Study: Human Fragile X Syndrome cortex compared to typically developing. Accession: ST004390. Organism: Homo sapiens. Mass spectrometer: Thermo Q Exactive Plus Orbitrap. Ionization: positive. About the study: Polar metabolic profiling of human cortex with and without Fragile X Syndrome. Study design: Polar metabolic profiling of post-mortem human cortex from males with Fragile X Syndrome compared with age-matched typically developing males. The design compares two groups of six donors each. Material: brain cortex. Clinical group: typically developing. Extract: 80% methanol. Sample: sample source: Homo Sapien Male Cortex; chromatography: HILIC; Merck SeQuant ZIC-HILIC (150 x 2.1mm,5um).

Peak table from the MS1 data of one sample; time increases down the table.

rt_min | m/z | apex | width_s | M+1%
10.58 | 830.507 | 1.7e5 | 22 | -
10.58 | 323.145 | 1.6e5 | 14 | -
10.58 | 100.076 | 1.1e5 | 74 | -
10.58 | 129.066 | 7.9e4 | 9 | -
10.60 | 204.147 | 1.4e5 | 17 | -
10.60 | 114.111 | 1.3e5 | 74 | -
10.60 | 129.102 | 1.2e5 | 76 | -
10.60 | 152.071 | 1.1e5 | 73 | -
10.60 | 300.192 | 8.9e4 | 23 | -
10.60 | 290.146 | 8.7e4 | 12 | -
10.60 | 158.129 | 8.7e4 | 15 | -
10.60 | 274.176 | 6.5e4 | 15 | -
10.60 | 304.079 | 6.1e4 | 13 | -
10.63 | 304.161 | 1.8e5 | 16 | -
10.65 | 188.176 | 2.4e5 | 43 | -
10.65 | 276.155 | 1.1e5 | 12 | -
10.65 | 258.181 | 9.6e4 | 13 | -
10.65 | 132.089 | 7.7e4 | 57 | -
10.67 | 261.037 | 5.8e5 | 35 | -
10.67 | 283.019 | 1.8e5 | 20 | -
10.67 | 205.086 | 8.8e4 | 63 | -
10.67 | 96.045 | 6.9e4 | 52 | -
10.67 | 114.128 | 6.8e4 | 42 | -
10.70 | 142.948 | 1.6e5 | 32 | -
10.70 | 177.123 | 8.1e4 | 13 | -
10.70 | 95.086 | 6.8e4 | 26 | -
10.72 | 201.123 | 1.5e5 | 22 | -
10.72 | 779.608 | 1.1e5 | 23 | -
10.72 | 932.939 | 1.0e5 | 12 | -
10.72 | 779.789 | 1.0e5 | 16 | -
10.72 | 615.156 | 9.6e4 | 19 | -
10.72 | 155.118 | 7.2e4 | 19 | -
10.72 | 111.056 | 6.0e4 | 19 | -
10.72 | 251.070 | 5.5e4 | 9 | -
10.75 | 933.775 | 5.4e5 | 9 | -
10.75 | 130.602 | 3.1e5 | 23 | -
10.75 | 122.591 | 2.8e5 | 20 | -
10.75 | 330.073 | 1.5e5 | 36 | -
10.75 | 242.186 | 1.5e5 | 17 | -
10.75 | 884.838 | 1.3e5 | 10 | -
